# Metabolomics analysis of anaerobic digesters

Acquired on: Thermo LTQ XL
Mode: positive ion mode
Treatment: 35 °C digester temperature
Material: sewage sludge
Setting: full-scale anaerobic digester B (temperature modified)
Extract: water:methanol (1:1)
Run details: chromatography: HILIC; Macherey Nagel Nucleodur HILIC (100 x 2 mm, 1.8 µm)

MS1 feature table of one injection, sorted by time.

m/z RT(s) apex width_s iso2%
158.001 903 1.1e4 20 -
164.097 904 1.3e4 7 -
585.571 904 1.3e4 12 -
391.284 904 1.2e4 39 -
727.458 904 1.0e4 11 -
455.348 904 9.0e3 9 -
255.940 904 7.9e3 9 -
158.012 906 3.4e5 34 -
98.975 906 4.6e4 11 -
326.067 906 1.6e4 25 -
155.154 906 9.6e3 12 -
306.263 906 8.6e3 20 -
181.981 906 8.5e3 5 -
200.019 906 4.1e4 6 -
213.934 906 1.3e4 37 -
185.046 906 1.2e4 7 -
743.446 906 1.1e4 6 -
164.125 906 1.0e4 21 -
163.132 906 9.6e3 7 -
162.989 906 9.2e3 9 -
193.142 907 1.1e4 30 -
146.093 908 2.2e4 12 -
114.091 908 2.1e4 20 -
594.378 908 1.2e4 10 -
523.302 908 1.1e4 6 -
749.471 908 1.1e4 6 -
159.015 908 1.1e4 34 -
239.106 908 1.0e4 22 -
287.116 909 8.3e4 33 -
159.999 909 1.9e4 10 -
146.099 909 1.5e4 33 -
286.120 909 1.1e4 4 -
186.042 909 1.1e4 8 -
59.073 909 8.5e3 57 -
130.159 911 3.2e5 35 -
165.109 911 2.9e5 16 -
200.019 911 4.4e4 12 -
114.091 911 2.8e4 8 -
165.965 911 1.2e4 10 -
139.999 911 1.2e4 11 -
192.544 911 1.2e4 6 -
143.994 911 1.1e4 21 -
102.034 911 9.2e3 12 -
738.212 912 1.5e4 14 -
288.118 912 1.1e4 9 -
325.072 913 1.6e4 19 -
64.016 913 1.5e4 4 -
124.087 913 1.3e4 7 -
603.383 913 1.1e4 12 -
458.346 914 8.7e3 6 -
611.788 914 1.6e4 11 -
139.986 914 1.1e4 21 -
268.103 914 1.0e4 16 -
98.975 915 2.9e4 6 -
256.945 915 1.2e4 28 -
594.177 915 1.2e4 4 -
222.026 915 1.0e4 7 -
358.368 915 9.8e3 5 -
206.991 915 8.6e3 10 -
273.167 915 8.1e3 12 -
158.987 916 2.3e4 5 -
105.042 916 2.3e4 6 -
237.979 916 1.9e4 29 -
286.482 916 1.1e4 4 -
603.183 917 2.3e4 12 -
139.998 917 1.2e4 7 -
354.907 917 9.3e3 8 -
297.965 917 8.9e3 20 -
164.116 918 2.6e4 11 -
77.071 918 2.2e4 12 -
83.060 918 8.4e3 19 -
200.005 918 8.2e3 8 -
200.028 919 2.9e4 11 -
104.992 919 2.9e4 40 -
435.250 919 1.6e4 34 -
207.159 919 1.2e4 48 -
760.224 919 1.1e4 7 -
80.992 919 9.9e3 4 -
512.929 919 9.2e3 5 -
98.975 920 3.8e4 6 -
164.115 920 3.4e4 21 -
59.061 920 1.5e4 8 -
325.072 921 1.7e4 11 -
165.109 922 2.3e5 4 -
101.071 922 5.2e4 35 -
602.981 922 1.6e4 3 -
82.026 922 1.1e4 4 -
260.957 922 9.4e3 18 -
196.954 922 9.0e3 4 -
309.098 922 8.6e3 24 -
620.793 922 1.5e4 5 -
99.091 922 1.1e4 31 -
212.086 922 1.1e4 18 -
117.113 922 9.9e3 19 -
162.989 922 8.6e3 7 -
192.544 922 8.4e3 11 -
158.985 924 2.7e4 20 -
286.103 924 1.1e4 8 -
776.467 924 9.3e3 14 -
147.112 924 8.2e3 7 -
620.594 925 1.9e4 12 -
200.008 925 1.2e4 16 -
153.090 925 9.3e3 7 -
289.112 925 8.6e3 12 -
523.301 925 8.0e3 12 -
279.159 926 2.4e4 48 -
88.075 927 1.7e5 157 -
139.990 927 1.2e4 43 -
65.019 927 1.2e4 34 -
261.130 927 8.9e3 11 -
200.005 927 8.8e3 5 -
268.097 928 2.1e4 6 -
165.109 929 2.7e5 9 -
325.072 929 2.1e4 7 -
256.953 929 1.5e4 15 -
326.066 929 1.5e4 15 -
765.458 929 1.2e4 11 -
193.143 929 1.1e4 25 -
301.984 929 1.1e4 9 -
261.047 930 1.2e4 15 -
200.010 930 1.1e4 12 -
158.994 930 8.8e3 12 -
98.975 930 3.2e4 9 -
611.587 930 1.8e4 12 -
391.284 930 1.6e4 17 -
90.525 930 1.6e4 37 -
200.012 930 1.1e4 8 -
157.997 930 9.3e3 26 -
60.057 930 8.8e3 8 -
200.028 931 2.9e4 13 -
61.047 931 1.1e4 45 -
411.321 931 9.2e3 10 -
268.103 932 1.3e4 22 -
256.944 933 1.7e4 14 -
164.120 933 1.5e4 9 -
157.998 933 9.9e3 20 -
157.974 933 9.5e3 15 -
168.122 934 1.5e4 38 -
200.019 935 4.6e4 13 -
325.073 935 1.8e4 12 -
112.895 935 1.5e4 52 -
286.120 935 1.5e4 7 -
139.990 935 1.3e4 59 -
151.096 935 1.2e4 28 -
167.964 935 1.0e4 10 -
96.921 935 1.0e4 11 -
223.010 935 1.0e4 32 -
163.132 935 9.6e3 13 -
158.153 935 8.5e3 12 -
124.086 936 2.1e4 18 -
141.113 936 8.8e3 9 -
100.112 936 8.0e3 11 -
164.116 938 2.7e4 19 -
200.031 939 1.9e4 25 -
611.588 939 1.4e4 13 -
208.990 939 1.0e4 9 -
164.106 941 8.6e4 4 -
178.125 941 2.6e4 10 -
286.106 941 1.5e4 21 -
326.067 941 1.4e4 20 -
572.942 941 1.0e4 8 -
167.110 941 8.9e3 21 -
771.233 942 1.2e4 31 -
771.486 943 1.2e4 15 -
320.978 943 9.1e3 12 -
232.929 943 8.7e3 13 -
256.952 944 1.8e4 11 -
213.934 944 1.3e4 44 -
259.060 944 1.2e4 11 -
165.109 945 2.6e5 44 -
287.117 945 9.5e4 43 -
200.018 945 3.3e4 19 -
164.101 945 1.8e4 18 -
59.062 945 8.5e3 13 -
98.000 945 8.0e3 6 -
164.106 946 7.6e4 11 -
200.042 946 1.5e4 57 -
130.159 946 3.2e5 40 -
74.096 946 2.1e5 62 -
124.095 946 1.2e4 6 -
98.975 947 3.6e4 29 -
435.250 947 2.0e4 24 -
77.071 948 1.9e4 17 -
629.598 948 1.7e4 14 -
239.106 948 9.9e3 24 -
502.373 948 8.8e3 18 -
458.347 949 1.1e4 48 -
89.071 949 8.4e3 11 -
638.203 950 1.7e4 4 -
81.520 950 1.2e4 4 -
222.026 950 8.8e3 23 -
479.276 951 1.8e4 12 -
164.079 951 1.6e4 34 -
629.398 951 1.4e4 15 -
164.098 951 1.2e4 9 -
164.095 951 1.0e4 12 -
629.198 951 9.3e3 5 -
164.120 952 1.4e4 19 -
647.008 952 1.2e4 18 -
112.895 953 1.6e4 30 -
99.091 953 1.0e4 17 -
286.118 954 3.8e4 6 -
191.022 954 1.6e4 12 -
200.996 954 1.4e4 61 -
370.295 954 1.4e4 99 -
218.974 954 8.4e3 12 -
109.076 954 8.2e3 7 -
192.141 955 6.1e4 134 -
164.116 955 2.5e4 18 -
146.094 955 1.7e4 18 -
166.116 955 9.6e3 8 -
163.133 955 8.8e3 12 -
294.929 956 3.0e4 17 -
178.125 956 2.9e4 17 -
200.019 956 2.4e4 13 -
138.938 956 1.7e4 8 -
159.999 957 1.3e4 19 -
256.952 957 1.1e4 6 -
83.060 957 9.6e3 22 -
164.106 958 6.8e4 12 -
105.042 958 2.1e4 36 -
124.086 958 2.0e4 82 -
638.204 958 1.8e4 7 -
297.965 958 1.3e4 30 -
256.939 959 2.8e4 72 -
164.140 959 1.6e4 12 -
306.263 959 1.4e4 18 -
104.992 959 1.2e4 9 -
223.005 959 1.0e4 17 -
158.980 959 9.0e3 12 -
158.986 960 1.9e4 8 -
611.987 960 1.3e4 10 -
620.993 960 1.2e4 5 -
143.994 960 1.1e4 7 -
176.139 961 1.8e4 25 -
326.066 961 1.5e4 13 -
98.000 961 1.2e4 8 -
158.996 962 3.4e5 11 -
202.019 962 1.4e4 23 -
200.032 962 8.5e3 10 -
414.321 962 1.4e4 29 -
207.159 962 1.3e4 46 -
307.488 962 8.3e3 5 -
222.026 962 8.3e3 8 -
98.975 963 2.8e4 11 -
620.592 963 1.8e4 21 -
167.963 963 1.6e4 15 -
158.984 963 1.4e4 8 -
181.979 963 1.1e4 13 -
638.004 963 9.8e3 5 -
325.073 964 1.9e4 50 -
164.121 964 1.1e4 6 -
177.006 964 1.0e4 17 -
79.990 965 1.6e4 9 -
782.241 965 1.3e4 10 -
139.999 965 1.2e4 13 -
262.042 965 9.4e3 13 -
358.367 965 9.3e3 15 -
136.940 966 9.6e4 97 -
170.128 966 2.2e4 5 -
202.056 966 8.8e3 9 -
204.995 967 3.8e4 8 -
782.489 967 1.8e4 8 -
183.061 967 1.6e4 34 -
326.067 967 1.5e4 23 -
96.921 967 1.2e4 48 -
197.955 967 1.1e4 19 -
200.013 967 1.1e4 10 -
793.497 967 8.3e3 5 -
220.021 968 2.0e4 25 -
146.093 968 1.9e4 34 -
114.091 968 1.8e4 43 -
435.250 968 1.6e4 37 -
629.398 968 1.3e4 19 -
193.143 968 1.2e4 29 -
90.525 969 1.4e4 39 -
164.107 970 6.2e4 13 -
65.019 970 1.1e4 11 -
98.000 970 8.2e3 8 -
200.018 970 2.1e4 5 -
572.942 970 1.2e4 13 -
277.478 970 1.1e4 15 -
455.348 970 1.1e4 14 -
158.996 971 3.1e5 21 -
120.966 971 6.1e4 55 -
81.987 971 4.3e4 51 -
268.103 971 1.5e4 18 -
297.965 971 9.7e3 13 -
130.159 972 3.3e5 66 -
208.990 972 1.7e4 13 -
638.605 972 1.4e4 12 -
143.994 972 9.3e3 14 -
87.091 973 1.2e5 30 -
200.019 973 2.8e4 12 -
647.008 973 1.8e4 4 -
164.093 973 8.4e3 6 -
638.404 974 1.6e4 9 -
309.099 974 1.1e4 12 -
60.057 974 1.1e4 4 -
261.131 974 9.8e3 18 -
267.171 975 9.7e3 29 -
629.598 976 1.6e4 12 -
638.003 976 1.5e4 14 -
166.116 976 1.0e4 26 -
771.735 976 8.1e3 6 -
164.119 978 1.2e4 9 -
181.979 978 9.7e3 16 -
567.328 978 8.5e3 7 -
223.005 978 1.3e4 82 -
167.110 978 1.2e4 19 -
177.007 978 9.3e3 11 -
620.393 979 8.3e3 11 -
120.966 980 4.3e4 4 -
180.987 980 8.6e3 8 -
354.907 981 8.2e3 9 -
99.091 981 7.9e3 24 -
165.109 982 2.2e5 6 -
458.347 982 1.5e4 7 -
163.132 982 1.3e4 20 -
286.107 982 1.3e4 36 -
274.274 982 1.1e4 6 -
256.946 982 8.0e3 7 -
74.096 983 2.0e5 44 -
287.116 983 8.3e4 5 -
104.107 983 1.7e4 9 -
256.951 983 1.5e4 20 -
307.488 983 1.1e4 14 -
59.061 984 2.7e4 6 -
59.059 984 2.4e4 10 -
131.162 984 2.0e4 18 -
286.121 984 1.2e4 11 -
180.994 984 9.5e3 8 -
171.149 985 6.3e4 86 -
638.402 985 1.6e4 6 -
237.944 985 1.5e4 28 -
164.105 986 4.1e4 10 -
206.992 986 2.2e4 14 -
309.098 986 8.3e3 7 -
164.123 986 8.2e3 6 -
197.955 986 8.2e3 28 -
267.172 986 1.2e4 5 -
207.159 986 1.1e4 16 -
158.001 986 8.7e3 16 -
98.975 987 2.3e4 12 -
176.139 988 2.0e4 24 -
157.974 988 1.0e4 14 -
288.117 989 1.6e4 14 -
502.373 989 9.2e3 8 -
149.117 989 8.6e3 10 -
165.109 990 2.3e5 10 -
105.042 990 1.8e4 9 -
638.204 990 1.2e4 9 -
306.263 990 1.0e4 25 -
164.106 991 6.4e4 5 -
77.071 991 3.0e4 53 -
146.094 991 2.4e4 9 -
164.080 991 1.5e4 30 -
60.057 992 1.1e4 15 -
83.060 992 1.0e4 15 -
212.086 992 9.4e3 33 -
65.019 992 8.4e3 6 -
124.094 993 2.3e4 50 -
326.067 993 1.4e4 13 -
158.012 994 1.4e5 8 -
243.287 994 9.6e3 8 -
163.968 995 4.1e4 57 -
164.118 995 1.8e4 20 -
164.140 995 1.5e4 8 -
268.097 996 3.0e4 4 -
200.019 996 2.9e4 12 -
159.999 996 1.2e4 18 -
124.095 996 9.6e3 7 -
146.980 997 2.2e4 9 -
200.018 997 2.1e4 13 -
286.120 997 1.3e4 4 -
146.099 997 1.3e4 19 -
158.012 998 1.4e5 23 -
287.117 998 1.0e5 49 -
112.895 998 1.8e4 55 -
638.403 998 1.7e4 7 -
647.210 998 1.5e4 6 -
168.122 998 1.1e4 37 -
165.109 999 2.3e5 11 -
242.284 999 5.4e4 279 -
96.921 999 1.5e4 11 -
523.302 999 1.3e4 5 -
302.305 999 1.0e4 12 -
118.086 1000 2.1e4 6 -
105.042 1000 1.8e4 16 -
99.091 1000 1.5e4 23 -
117.113 1000 1.5e4 18 -
268.103 1000 1.4e4 21 -
158.984 1000 1.2e4 12 -
143.994 1000 8.9e3 12 -
325.073 1001 1.7e4 13 -
83.060 1001 1.6e4 6 -
164.140 1001 1.6e4 11 -
200.014 1001 9.1e3 4 -
217.104 1001 9.0e3 5 -
164.106 1002 5.2e4 7 -
